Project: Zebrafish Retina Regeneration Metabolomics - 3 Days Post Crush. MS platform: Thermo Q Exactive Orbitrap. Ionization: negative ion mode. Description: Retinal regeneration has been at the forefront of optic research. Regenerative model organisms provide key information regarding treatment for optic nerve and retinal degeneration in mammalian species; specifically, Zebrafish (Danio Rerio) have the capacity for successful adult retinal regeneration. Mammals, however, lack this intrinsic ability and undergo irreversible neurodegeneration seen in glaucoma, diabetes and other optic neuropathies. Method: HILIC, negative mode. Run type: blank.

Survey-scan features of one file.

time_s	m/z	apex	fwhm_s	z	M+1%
652	250.981	3.0e4	39	-	-
652	238.948	2.9e4	34	-	-
652	160.051	2.7e4	35	-	-
652	90.026	2.5e4	7	-	-
652	208.984	2.4e4	15	-	-
653	99.007	8.3e4	4	-	-
653	164.046	7.0e4	195	-	-
653	99.970	4.3e4	65	-	-
653	221.963	3.1e4	110	-	-
654	212.927	8.8e4	8	-	-
654	106.021	5.5e4	111	-	-
654	370.950	3.4e4	63	-	-
655	259.970	1.3e5	72	-	-
655	100.967	3.6e4	48	-	-
655	277.882	2.6e4	13	-	-
656	122.035	1.4e5	302	-	-
656	239.945	1.1e5	34	-	-
656	130.040	1.0e5	147	-	-
656	106.040	1.0e5	194	-	-
656	122.968	9.4e4	37	-	-
656	198.896	9.1e4	24	-	-
656	99.007	8.7e4	7	-	-
656	197.901	7.4e4	34	-	-
656	116.024	7.2e4	325	-	-
656	100.003	6.9e4	157	-	-
656	127.002	4.8e4	8	-	-
656	261.966	4.4e4	31	-	-
656	238.911	3.7e4	31	-	-
656	282.922	3.3e4	17	-	-
656	129.004	3.1e4	59	-	-
656	214.922	2.3e4	12	-	-
657	178.944	1.3e5	28	-	-
657	158.992	9.1e4	44	-	-
657	159.893	5.0e4	8	-	-
657	134.949	4.9e4	40	-	-
657	135.019	3.9e4	205	-	-
657	194.910	3.5e4	31	-	-
657	131.035	3.5e4	107	-	-
657	165.040	3.3e4	90	-	-
657	194.900	3.2e4	76	-	-
657	257.876	3.2e4	40	-	-
657	201.025	3.1e4	47	-	-
657	183.934	2.8e4	14	-	-
657	177.948	2.7e4	25	-	-
658	68.013	6.6e4	125	-	-
658	238.969	3.8e4	79	-	-
658	178.061	3.7e4	104	-	-
658	337.948	3.7e4	79	-	-
658	125.034	3.0e4	109	-	-
658	473.283	2.7e4	31	-	-
658	191.107	2.4e4	8	-	-
659	91.029	1.4e5	118	-	-
659	128.003	1.1e5	103	-	-
659	303.961	8.8e4	54	-	-
659	212.927	7.9e4	37	-	-
659	148.051	4.6e4	223	-	-
659	322.948	4.1e4	49	-	-
659	163.003	2.7e4	19	-	-
659	209.030	2.5e4	27	-	-
659	153.030	2.2e4	18	-	-
659	358.995	2.2e4	6	-	-
660	108.019	9.0e4	155	-	-
660	159.971	7.6e4	77	-	-
660	276.874	6.2e4	28	-	-
660	161.967	4.7e4	50	-	-
660	236.977	3.5e4	55	-	-
660	92.024	3.2e4	155	-	-
660	142.978	2.7e4	37	-	-
660	114.948	2.5e4	13	-	-
660	159.941	2.4e4	17	-	-
661	211.930	3.2e4	12	-	-
661	407.915	2.8e4	14	-	-
661	176.894	2.5e4	16	-	-
662	317.922	4.7e4	50	-	-
662	123.055	4.5e4	57	-	-
662	180.940	3.5e4	28	-	-
662	109.998	3.1e4	42	-	-
662	134.024	2.7e4	16	-	-
662	179.071	2.6e4	51	-	-
662	204.928	2.3e4	10	-	-
663	101.980	1.3e5	57	-	-
663	428.838	6.4e4	59	-	-
663	168.986	3.1e4	38	-	-
663	139.014	2.8e4	8	-	-
664	144.019	3.5e4	32	-	-
665	308.933	3.0e4	38	-	-
665	124.039	2.6e4	14	-	-
666	268.942	9.3e4	74	-	-
666	249.149	3.4e4	119	-	-
666	228.994	2.3e4	10	-	-
668	382.915	7.4e4	43	-	-
668	211.931	4.9e4	9	-	-
669	276.992	5.9e4	63	-	-
669	339.928	3.0e4	25	-	-
669	172.105	2.3e4	7	-	-
669	78.958	2.1e4	8	-	-
669	316.847	2.0e4	8	-	-
670	368.899	5.2e4	62	-	-
670	396.931	3.9e4	23	-	-
671	348.866	6.0e4	46	-	-
671	155.946	3.4e4	32	-	-
672	288.899	6.3e4	103	-	-
672	203.990	3.4e4	7	-	-
672	251.148	2.3e4	9	-	-
673	209.004	1.0e5	59	-	-
673	257.925	9.5e4	73	-	-
673	238.835	3.9e4	59	-	-
673	290.905	3.4e4	45	-	-
673	411.835	2.7e4	36	-	-
673	301.238	2.3e4	5	-	-
674	357.884	4.4e4	44	-	-
674	527.447	4.4e4	6	-	-
675	317.977	3.8e4	41	-	-
675	162.086	3.0e4	9	-	-
676	289.897	1.0e5	39	-	-
676	271.940	7.9e4	59	-	-
676	304.909	3.3e4	23	-	-
676	125.034	2.4e4	7	-	-
677	349.863	6.8e4	41	-	-
677	178.972	6.0e4	37	-	-
677	127.002	4.3e4	45	-	-
677	371.900	4.1e4	34	-	-
677	99.044	2.7e4	10	-	-
678	400.871	7.4e4	37	-	-
678	178.061	3.5e4	5	-	-
678	335.848	3.2e4	22	-	-
679	174.946	1.4e5	40	-	-
679	221.081	2.8e4	23	-	-
680	124.003	5.8e4	7	-	-
680	322.894	3.2e4	30	-	-
682	346.879	5.7e4	36	-	-
683	124.002	4.4e4	8	-	-
683	163.039	3.4e4	22	-	-
683	348.875	2.8e4	18	-	-
684	368.871	1.1e5	44	-	-
684	291.007	6.6e4	48	-	-
684	460.838	5.0e4	45	-	-
684	146.053	4.2e4	26	-	-
684	112.003	3.8e4	20	-	-
684	250.981	3.2e4	31	-	-
685	427.840	4.4e4	28	-	-
685	426.843	3.0e4	7	-	-
686	364.889	1.3e5	32	1	24
686	270.898	3.1e4	23	-	-
686	429.837	2.7e4	7	-	-
687	317.941	4.0e4	44	-	-
687	334.873	3.5e4	27	-	-
687	366.821	3.5e4	29	-	-
687	428.784	2.9e4	10	-	-
688	413.929	3.9e4	14	-	-
688	127.048	3.5e4	18	-	-
688	247.170	3.4e4	8	-	-
688	179.996	3.2e4	8	-	-
689	258.974	5.2e4	99	-	-
689	232.930	4.5e4	8	-	-
689	449.846	3.9e4	22	-	-
689	210.938	3.7e4	28	-	-
689	177.091	3.6e4	51	-	-
689	141.967	3.5e4	14	-	-
689	162.086	3.0e4	9	-	-
691	212.074	5.4e4	31	-	-
691	223.020	5.3e4	40	-	-
691	573.805	5.1e4	29	-	-
691	289.908	4.8e4	37	-	-
691	474.854	4.7e4	39	-	-
691	654.808	3.5e4	21	-	-
691	298.937	2.9e4	10	-	-
692	211.931	7.4e4	44	-	-
692	375.894	5.6e4	35	-	-
692	358.904	5.2e4	32	-	-
692	426.788	4.8e4	31	-	-
692	130.058	3.9e4	170	-	-
692	509.812	3.3e4	19	-	-
692	85.011	2.8e4	9	-	-
694	438.856	7.6e4	31	-	-
694	302.908	7.4e4	85	-	-
695	470.828	1.2e5	28	1	36
695	410.817	4.7e4	31	-	-
695	394.905	4.1e4	16	-	-
695	414.887	3.6e4	30	-	-
695	310.911	3.5e4	18	-	-
696	448.846	1.1e5	31	-	-
696	558.789	8.8e4	28	-	-
696	480.812	8.1e4	31	-	-
696	513.838	7.7e4	27	-	-
696	295.887	6.8e4	42	-	-
696	294.895	5.9e4	41	-	-
696	316.928	4.2e4	21	-	-
696	155.946	3.5e4	22	-	-
696	632.772	3.4e4	7	-	-
697	508.813	1.0e5	27	-	-
697	196.904	5.7e4	13	-	-
697	393.904	5.1e4	50	-	-
697	336.935	4.9e4	28	-	-
697	432.832	4.3e4	31	-	-
697	574.802	4.0e4	13	-	-
697	88.003	3.3e4	5	-	-
698	452.872	7.4e4	43	-	-
698	368.860	4.8e4	36	-	-
698	336.898	3.2e4	12	-	-
699	572.805	1.3e5	25	-	-
699	435.861	1.1e5	44	-	-
699	494.828	1.0e5	41	1	37
699	412.824	5.0e4	30	-	-
699	141.055	4.2e4	13	-	-
699	452.817	4.0e4	19	-	-
699	313.906	3.6e4	19	-	-
699	200.173	2.8e4	8	-	-
700	436.858	8.3e4	45	-	-
700	392.851	6.2e4	36	-	-
700	245.947	4.1e4	8	-	-
702	314.895	8.9e4	55	-	-
702	379.889	4.5e4	41	-	-
702	380.886	4.4e4	40	-	-
702	372.920	4.1e4	26	-	-
702	280.934	3.2e4	7	-	-
703	357.907	6.4e4	36	-	-
703	252.931	4.9e4	23	-	-
703	291.894	4.5e4	90	-	-
704	132.953	1.2e5	58	-	-
704	176.969	4.0e4	9	-	-
705	302.967	7.9e4	35	-	-
706	130.058	4.9e4	9	-	-
706	155.107	4.8e4	41	-	-
707	252.884	9.0e4	29	-	-
707	254.882	6.4e4	42	-	-
707	360.933	5.9e4	57	-	-
707	136.935	5.4e4	46	-	-
707	146.053	5.4e4	13	-	-
707	414.887	3.5e4	10	-	-
708	122.974	1.4e5	90	-	-
708	232.918	6.4e4	38	-	-
708	467.141	5.8e4	37	-	-
708	168.029	4.9e4	25	-	-
708	68.013	4.7e4	19	-	-
708	236.998	3.9e4	5	-	-
709	316.982	9.9e4	42	-	-
709	301.912	7.7e4	83	-	-
709	93.008	4.8e4	17	-	-
709	103.002	3.6e4	26	-	-
710	242.941	8.6e4	95	-	-
710	350.850	8.5e4	71	-	-
710	92.927	5.8e4	28	-	-
710	249.149	4.9e4	24	-	-
710	116.024	3.7e4	13	-	-
711	236.917	1.4e5	40	-	-
711	121.039	1.0e5	69	-	-
711	289.897	5.9e4	10	-	-
713	162.981	1.1e5	133	-	-
713	332.884	8.8e4	42	-	-
713	335.938	5.4e4	36	-	-
713	371.922	5.3e4	42	-	-
713	376.891	4.9e4	42	-	-
713	126.952	4.7e4	28	-	-
713	348.865	4.0e4	10	-	-
714	198.989	8.4e4	52	-	-
714	199.097	7.7e4	117	-	-
714	233.978	5.6e4	105	-	-
714	107.035	5.4e4	9	-	-
714	134.865	5.0e4	22	-	-
715	124.050	6.4e4	21	-	-
715	76.968	6.1e4	90	-	-
715	111.996	5.4e4	24	-	-
715	161.002	5.3e4	49	-	-
715	119.024	5.2e4	25	-	-
715	281.981	4.6e4	25	-	-
716	236.105	7.5e4	130	-	-
716	254.906	6.1e4	28	-	-
716	317.902	5.7e4	53	-	-
716	120.055	5.2e4	26	-	-
717	175.952	1.2e5	57	-	-
717	160.996	4.4e4	12	-	-
717	134.035	4.3e4	20	-	-
717	128.996	4.3e4	8	-	-
718	258.957	1.2e5	58	-	-
718	116.914	7.6e4	37	-	-
718	294.949	6.9e4	36	-	-
718	292.880	4.9e4	39	-	-
719	158.941	1.4e5	16	-	-
719	257.960	8.1e4	62	-	-
719	116.940	7.1e4	4	-	-
719	374.949	6.9e4	46	-	-
719	201.112	4.6e4	13	-	-
720	199.997	5.7e4	21	-	-
720	141.019	5.0e4	4	-	-
720	154.997	5.0e4	38	-	-
720	158.892	3.9e4	7	-	-
721	180.989	6.8e4	108	-	-
721	196.902	6.1e4	18	-	-
721	130.040	5.4e4	35	-	-
721	165.000	4.8e4	9	-	-
721	155.107	4.0e4	5	-	-
722	295.941	6.0e4	48	-	-
722	88.003	5.1e4	27	-	-
723	141.029	4.3e4	5	-	-
724	316.924	8.9e4	64	-	-
724	221.154	8.6e4	153	-	-
724	122.024	7.3e4	156	-	-
724	244.001	6.9e4	105	-	-
724	130.058	4.7e4	16	-	-
725	108.019	1.2e5	95	-	-
725	221.081	6.7e4	95	-	-
725	181.991	6.6e4	66	-	-
725	173.081	6.4e4	105	-	-
725	393.278	6.1e4	31	-	-
725	132.074	6.0e4	32	-	-
725	173.045	5.6e4	13	-	-
725	297.153	5.4e4	50	-	-
726	256.957	9.3e4	79	-	-
726	85.028	6.9e4	207	-	-
726	155.873	5.8e4	28	-	-
726	100.003	5.7e4	18	-	-
726	168.028	5.3e4	15	-	-
726	93.008	5.3e4	13	-	-
726	382.915	4.8e4	10	-	-
726	399.889	4.6e4	9	-	-
726	351.134	4.1e4	5	-	-
727	141.019	6.1e4	5	-	-
727	147.029	5.7e4	48	-	-
727	244.995	5.5e4	47	-	-
728	124.003	7.5e4	64	-	-
728	116.034	6.8e4	69	-	-
728	116.042	6.4e4	83	-	-
728	233.015	6.3e4	36	-	-
728	165.893	5.3e4	65	-	-
728	134.865	4.7e4	8	-	-
729	238.010	7.0e4	113	-	-
729	155.107	6.8e4	68	-	-
729	267.017	6.6e4	45	-	-
729	150.066	5.7e4	7	-	-
729	178.061	5.1e4	27	-	-
729	221.121	5.0e4	21	-	-
729	286.000	4.7e4	10	-	-
730	158.943	7.0e4	6	-	-
730	166.993	6.6e4	19	-	-
730	141.019	5.9e4	8	-	-
731	141.055	4.6e4	6	-	-
731	338.761	3.8e4	4	-	-
732	116.938	5.2e4	27	-	-
733	230.986	8.6e4	127	-	-
733	172.141	6.6e4	91	-	-
733	174.961	4.8e4	8	-	-
735	150.016	6.7e4	107	-	-
735	165.055	6.6e4	137	-	-
736	184.915	9.1e4	94	-	-
736	202.905	8.9e4	34	-	-
736	141.029	5.6e4	17	-	-
736	111.996	5.4e4	66	-	-
736	245.015	5.2e4	36	-	-
736	177.091	4.5e4	10	-	-
736	175.886	4.4e4	6	-	-
737	166.011	1.2e5	67	-	-
737	107.035	5.2e4	8	-	-
737	88.987	5.1e4	13	-	-
738	146.986	1.1e5	135	-	-
738	194.006	7.1e4	109	-	-
738	136.998	6.1e4	39	-	-
738	172.939	5.7e4	16	-	-
738	399.889	5.4e4	19	-	-
738	117.918	4.8e4	21	-	-
738	116.940	4.2e4	18	-	-
739	263.950	5.2e4	12	-	-
739	265.093	4.6e4	22	-	-
739	256.870	4.5e4	15	-	-
739	249.149	4.4e4	19	-	-
740	177.007	1.4e5	133	-	-
740	285.008	8.9e4	112	-	-
740	108.989	8.7e4	120	-	-
740	191.118	5.0e4	8	-	-
741	253.986	9.8e4	107	-	-
741	199.997	6.5e4	18	-	-
741	162.019	6.2e4	17	-	-
741	94.003	5.6e4	49	-	-
741	142.974	4.8e4	12	-	-
741	216.880	4.3e4	13	-	-
741	176.082	4.1e4	8	-	-
742	183.991	1.4e5	69	-	-
742	118.991	8.3e4	110	-	-
742	126.952	6.8e4	29	-	-
742	297.243	6.6e4	88	-	-
742	212.074	5.2e4	43	-	-
742	128.996	4.9e4	6	-	-
742	292.880	4.7e4	17	-	-
742	139.014	4.2e4	10	-	-
742	96.968	4.0e4	19	-	-
742	204.903	3.9e4	9	-	-
743	163.895	6.7e4	55	-	-
743	91.012	6.1e4	50	-	-
743	168.028	4.9e4	14	-	-
743	221.121	4.4e4	12	-	-
744	152.034	6.1e4	130	-	-
745	113.998	9.0e4	112	-	-
745	203.055	5.7e4	7	-	-
745	393.278	5.6e4	10	-	-
745	281.981	4.9e4	15	-	-
746	288.899	5.6e4	8	-	-
746	221.104	5.5e4	16	-	-
746	88.003	4.5e4	21	-	-
746	130.040	4.3e4	10	-	-
747	294.982	9.0e4	107	-	-
